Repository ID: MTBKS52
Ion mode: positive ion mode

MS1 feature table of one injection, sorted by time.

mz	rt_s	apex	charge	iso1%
123.046	43	5.8e1	-	-
110.268	43	4.2e1	-	-
105.007	43	3.8e1	-	-
446.840	43	3.0e1	-	-
117.949	43	2.7e1	-	-
115.995	43	2.3e1	-	-
698.871	43	2.1e1	-	-
884.809	43	2.1e1	-	-
160.997	43	1.1e1	-	-
450.908	43	5.9e1	-	-
556.867	43	5.6e1	-	-
131.042	43	5.4e1	-	-
127.028	43	5.1e1	-	-
215.924	43	5.0e1	-	-
611.892	43	5.0e1	-	-
701.798	43	4.7e1	-	-
483.866	43	3.7e1	-	-
224.912	43	3.2e1	-	-
899.795	43	2.7e1	-	-
149.957	43	2.3e1	-	-
153.958	43	1.4e1	-	-
557.858	44	5.3e1	-	-
327.901	44	4.6e1	-	-
646.854	44	3.0e1	-	-
1028.473	48	5.6e1	-	-
120.069	51	5.3e1	-	-
131.059	51	4.6e1	-	-
217.022	51	3.0e1	-	-
608.781	51	3.0e1	-	-
247.062	52	3.3e1	-	-
203.058	52	6.0e1	-	-
517.006	54	4.4e1	-	-
187.112	55	4.0e1	-	-
1227.381	55	3.9e1	-	-
184.074	55	2.9e1	-	-
146.092	56	5.6e1	-	-
475.180	56	4.9e1	-	-
485.125	56	4.3e1	-	-
427.103	56	4.3e1	-	-
525.669	56	2.9e1	-	-
115.042	56	2.7e1	-	-
157.019	56	2.5e1	-	-
1543.362	56	4.6e1	-	-
631.155	56	4.2e1	-	-
805.204	56	3.0e1	-	-
396.041	57	3.5e1	-	-
509.037	57	3.2e1	-	-
134.051	57	3.1e1	-	-
276.001	57	2.2e1	-	-
119.094	57	3.3e1	-	-
843.158	57	3.0e1	-	-
897.089	58	3.0e1	-	-
760.004	59	1.0e1	-	-
174.896	59	3.4e1	-	-
222.948	60	2.5e1	-	-
219.028	60	2.4e1	-	-
554.943	60	1.1e1	-	-
212.852	61	2.5e1	-	-
210.946	61	1.9e1	-	-
463.069	63	3.0e1	-	-
335.075	63	2.1e1	-	-
134.051	63	1.9e1	-	-
489.197	64	1.4e1	-	-
113.967	64	1.0e1	-	-
537.094	64	9.1e0	-	-
147.078	64	2.8e1	-	-
115.037	64	1.5e1	-	-
397.036	64	1.2e1	-	-
433.025	65	1.0e1	-	-
123.048	66	2.9e1	-	-
365.107	67	3.8e1	-	-
219.032	67	1.5e1	-	-
361.961	67	1.2e1	-	-
174.897	68	1.9e1	-	-
277.975	69	4.1e1	-	-
116.072	69	1.6e1	-	-
322.976	69	2.4e1	-	-
321.971	69	1.8e1	-	-
365.111	70	3.4e1	-	-
102.095	71	1.9e1	-	-
143.036	71	1.1e1	-	-
169.013	72	1.2e1	-	-
133.069	72	1.1e1	-	-
455.118	72	1.1e1	-	-
148.065	72	5.4e1	-	-
348.073	72	1.4e1	-	-
408.016	72	1.2e1	-	-
129.024	73	3.7e1	-	-
150.064	73	2.1e1	-	-
133.035	73	1.6e1	-	-
133.063	74	1.7e1	-	-
276.124	74	5.7e1	-	-
102.097	74	1.5e1	-	-
261.048	75	1.1e1	-	-
128.962	75	9.1e0	-	-
102.057	76	1.3e1	-	-
453.021	76	1.0e1	-	-
428.037	76	1.3e1	-	-
131.053	76	9.7e0	-	-
141.961	77	3.1e1	-	-
277.110	77	5.1e1	-	-
514.129	78	4.5e1	-	-
145.970	78	1.3e1	-	-
158.968	78	1.2e1	-	-
148.062	79	4.0e1	-	-
175.033	79	1.1e1	-	-
152.059	79	5.4e1	-	-
136.066	80	4.4e1	-	-
175.124	81	1.5e1	-	-
275.997	81	1.1e1	-	-
426.016	81	1.1e1	-	-
147.081	81	1.9e1	-	-
143.964	81	8.2e0	-	-
231.000	82	2.9e1	-	-
111.010	82	1.5e1	-	-
155.006	82	1.0e1	-	-
130.971	82	9.6e0	-	-
148.066	82	3.5e1	-	-
335.959	82	1.5e1	-	-
191.022	83	1.1e1	-	-
185.013	83	5.0e1	-	-
113.968	83	1.9e1	-	-
158.968	83	1.5e1	-	-
263.964	83	1.1e1	-	-
277.035	84	5.1e1	-	-
141.965	84	3.1e1	-	-
123.051	84	4.4e1	-	-
127.042	84	2.0e1	-	-
407.997	84	1.8e1	-	-
243.995	85	1.2e1	-	-
104.056	85	3.8e1	-	-
419.975	86	2.2e1	-	-
145.019	86	1.3e1	-	-
433.985	86	1.1e1	-	-
113.023	86	3.0e1	-	-
151.067	86	1.2e1	-	-
102.061	87	8.4e0	-	-
285.960	87	1.1e1	-	-
115.043	88	1.2e1	-	-
147.085	89	1.7e1	-	-
299.969	89	1.3e1	-	-
450.989	89	5.7e1	-	-
462.982	89	5.5e1	-	-
227.020	89	5.4e1	-	-
222.069	89	5.3e1	-	-
405.995	89	4.8e1	-	-
452.987	89	3.3e1	-	-
123.012	89	1.8e1	-	-
263.958	89	1.6e1	-	-
222.065	90	5.4e1	-	-
447.010	90	1.2e1	-	-
409.028	90	3.3e1	-	-
407.044	90	3.2e1	-	-
147.075	90	1.4e1	-	-
175.028	91	3.5e1	-	-
442.978	91	2.6e1	-	-
437.003	91	1.4e1	-	-
215.021	91	4.8e1	-	-
673.177	92	5.5e1	-	-
406.160	92	4.3e1	-	-
175.116	92	1.9e1	-	-
263.019	92	1.4e1	-	-
338.098	92	4.6e1	-	-
102.092	92	1.6e1	-	-
229.162	93	5.0e1	-	-
263.954	94	1.4e1	-	-
189.040	95	1.7e1	-	-
275.988	95	9.1e0	-	-
153.043	96	3.2e1	-	-
116.069	96	8.1e0	-	-
127.046	96	1.3e1	-	-
143.035	97	1.2e1	-	-
186.971	97	8.9e0	-	-
143.963	97	1.2e1	-	-
148.062	98	1.5e1	-	-
121.071	99	1.1e1	-	-
127.041	99	1.9e1	-	-
330.073	99	9.1e0	-	-
128.953	100	1.2e1	-	-
229.975	100	1.0e1	-	-
170.083	101	2.1e1	-	-
121.067	102	1.1e1	-	-
102.097	102	1.9e1	-	-
330.066	104	1.6e1	-	-
158.968	104	2.4e1	-	-
292.140	105	1.9e1	-	-
141.964	106	5.9e1	-	-
113.966	107	3.1e1	-	-
143.032	107	9.4e0	-	-
143.959	107	9.6e0	-	-
348.081	108	3.7e1	-	-
104.111	108	1.6e1	-	-
129.024	108	1.1e1	-	-
515.128	109	1.8e1	-	-
794.039	109	1.5e1	-	-
269.167	109	1.5e1	-	-
696.094	109	3.8e1	1	71
337.098	109	1.6e1	-	-
104.107	110	1.2e1	-	-
816.273	110	2.9e1	-	-
360.143	110	1.5e1	-	-
524.212	112	3.1e1	-	-
289.982	112	3.5e1	-	-
148.059	112	2.2e1	-	-
119.055	113	5.4e1	-	-
355.084	113	5.3e1	-	-
666.075	113	5.1e1	-	-
213.126	113	1.5e1	-	-
130.050	113	4.9e1	-	-
298.578	113	3.1e1	-	-
113.969	114	3.3e1	-	-
247.133	114	2.1e1	-	-
213.984	114	1.5e1	-	-
290.142	114	9.1e0	-	-
246.150	114	1.1e1	-	-
155.011	115	2.1e1	-	-
331.191	115	1.0e1	-	-
141.962	115	5.1e1	-	-
189.131	115	4.6e1	-	-
169.019	116	4.1e1	-	-
158.968	116	2.7e1	-	-
148.065	116	9.1e0	-	-
102.094	116	1.5e1	-	-
252.080	116	1.3e1	-	-
116.071	116	9.1e0	-	-
349.073	117	4.2e1	-	-
462.265	118	3.4e1	-	-
121.070	119	1.5e1	-	-
237.097	119	1.2e1	-	-
219.139	119	5.0e1	-	-
247.137	119	4.3e1	-	-
241.159	119	3.9e1	-	-
130.973	119	1.8e1	-	-
111.025	120	9.1e0	-	-
129.105	120	9.9e0	-	-
116.073	122	4.1e1	-	-
613.152	122	1.1e1	-	-
385.265	122	4.5e1	-	-
288.212	123	2.6e1	-	-
132.387	123	1.1e1	-	-
448.224	123	1.3e1	-	-
185.955	125	1.2e1	-	-
128.954	126	2.0e1	-	-
143.127	126	1.0e1	-	-
261.153	126	4.2e1	-	-
111.021	126	1.0e1	-	-
130.047	127	1.0e1	-	-
241.163	127	2.9e1	-	-
186.966	127	1.5e1	-	-
422.124	129	1.7e1	-	-
422.115	130	2.2e1	-	-
129.103	130	1.2e1	-	-
113.967	131	4.3e1	-	-
158.007	131	1.1e1	-	-
375.212	131	1.1e1	-	-
130.054	131	8.1e0	-	-
568.142	131	5.2e1	-	-
574.152	131	2.4e1	-	-
481.115	132	2.9e1	-	-
175.102	132	1.2e1	-	-
102.093	132	2.4e1	-	-
241.153	132	1.6e1	-	-
203.085	132	1.4e1	-	-
112.962	132	1.0e1	-	-
111.024	133	1.0e1	-	-
130.051	133	8.1e0	-	-
150.057	134	1.6e1	-	-
158.965	135	4.2e1	-	-
191.088	135	1.0e1	-	-
284.166	135	8.4e0	-	-
130.973	135	2.0e1	-	-
177.108	135	1.4e1	-	-
160.082	136	6.0e1	-	-
209.049	136	1.3e1	-	-
330.133	136	9.3e0	-	-
102.095	138	2.1e1	-	-
293.111	138	1.6e1	-	-
128.955	138	2.5e1	-	-
130.969	138	2.1e1	-	-
109.031	138	1.0e1	-	-
303.154	139	2.3e1	-	-
186.954	139	1.4e1	-	-
331.202	140	2.4e1	-	-
445.248	140	1.0e1	-	-
253.138	140	1.0e1	-	-
113.970	141	3.5e1	-	-
139.043	141	1.6e1	-	-
342.157	141	1.0e1	-	-
374.112	141	3.2e1	-	-
271.082	142	5.0e1	-	-
113.968	142	4.6e1	-	-
158.967	143	4.4e1	-	-
179.053	143	3.6e1	-	-
215.147	143	3.1e1	-	-
132.106	143	1.1e1	-	-
376.175	144	2.1e1	-	-
116.076	144	1.1e1	-	-
275.125	144	1.0e1	-	-
120.080	145	1.2e1	-	-
158.005	145	9.1e0	-	-
321.092	145	3.9e1	-	-
155.004	146	2.4e1	-	-
328.196	146	3.0e1	-	-
375.208	146	1.8e1	-	-
169.056	147	3.2e1	-	-
432.239	147	1.8e1	-	-
368.157	147	1.6e1	-	-
138.058	147	1.5e1	-	-
111.982	147	9.9e0	-	-
453.172	148	9.1e0	-	-
111.021	149	1.1e1	-	-
158.963	150	3.1e1	-	-
116.075	150	2.7e1	-	-
288.205	150	1.1e1	-	-
286.182	150	2.9e1	-	-
155.003	150	2.1e1	-	-
143.121	151	1.2e1	-	-
180.096	151	1.6e1	-	-
402.219	151	9.1e0	-	-
120.351	153	5.8e1	-	-
107.050	153	5.7e1	-	-
322.218	153	2.7e1	-	-
508.211	153	9.1e0	-	-
120.025	153	1.1e1	-	-
142.966	153	8.1e0	-	-
103.055	154	5.8e1	-	-
137.065	155	4.7e1	-	-
311.134	155	5.0e1	-	-
186.959	155	1.3e1	-	-
348.182	156	3.2e1	-	-
368.102	156	5.5e1	-	-
373.194	156	1.3e1	-	-
130.970	157	2.1e1	-	-
111.024	157	1.6e1	-	-
227.109	159	3.1e1	-	-
137.025	159	1.2e1	-	-
130.972	159	2.2e1	-	-
157.141	159	1.7e1	-	-
201.131	159	1.0e1	-	-
123.050	160	1.2e1	-	-
143.115	160	1.0e1	-	-
139.032	161	1.3e1	-	-
202.111	162	3.7e1	-	-
422.168	162	2.7e1	-	-
201.126	164	4.1e1	-	-
290.175	164	3.4e1	-	-
173.132	164	3.3e1	-	-
331.206	164	2.7e1	-	-
132.107	164	2.3e1	-	-
116.076	164	1.2e1	-	-
114.968	164	1.1e1	-	-
279.136	164	5.6e1	-	-
111.027	164	1.7e1	-	-
143.968	165	9.1e0	-	-
516.237	166	3.8e1	-	-
243.146	166	2.9e1	-	-
158.087	166	2.8e1	-	-
155.006	166	2.8e1	-	-
157.139	166	1.7e1	-	-
112.077	166	9.1e0	-	-
186.960	167	2.0e1	-	-
171.119	167	1.4e1	-	-
120.080	167	1.6e1	-	-
145.936	167	1.0e1	-	-
102.095	168	2.2e1	-	-
111.021	169	1.9e1	-	-
158.966	169	5.0e1	-	-
132.106	171	4.2e1	-	-
599.193	172	1.9e1	-	-
189.126	173	5.5e1	-	-
399.711	173	1.1e1	-	-
110.020	173	9.1e0	-	-
816.414	173	4.1e1	-	-
128.955	173	2.9e1	-	-
360.222	175	3.6e1	-	-
201.008	175	1.2e1	-	-
143.961	175	1.0e1	-	-
114.974	175	1.0e1	-	-
102.092	176	1.8e1	-	-
158.966	178	4.4e1	-	-
300.198	178	1.6e1	-	-
359.230	179	3.4e1	-	-
235.067	179	2.0e1	-	-
518.258	179	1.1e1	-	-
461.227	180	1.4e1	-	-
102.098	180	1.8e1	-	-
320.183	181	2.3e1	-	-
201.018	182	1.1e1	-	-
373.255	182	2.4e1	-	-
213.168	183	1.4e1	-	-
206.050	184	3.2e1	-	-
155.004	185	2.8e1	-	-
111.023	185	1.6e1	-	-
331.204	186	1.5e1	-	-
166.091	186	1.3e1	-	-
227.185	186	1.2e1	-	-
130.970	188	2.9e1	-	-
379.142	188	1.6e1	-	-
116.072	188	1.5e1	-	-
516.222	188	1.2e1	-	-
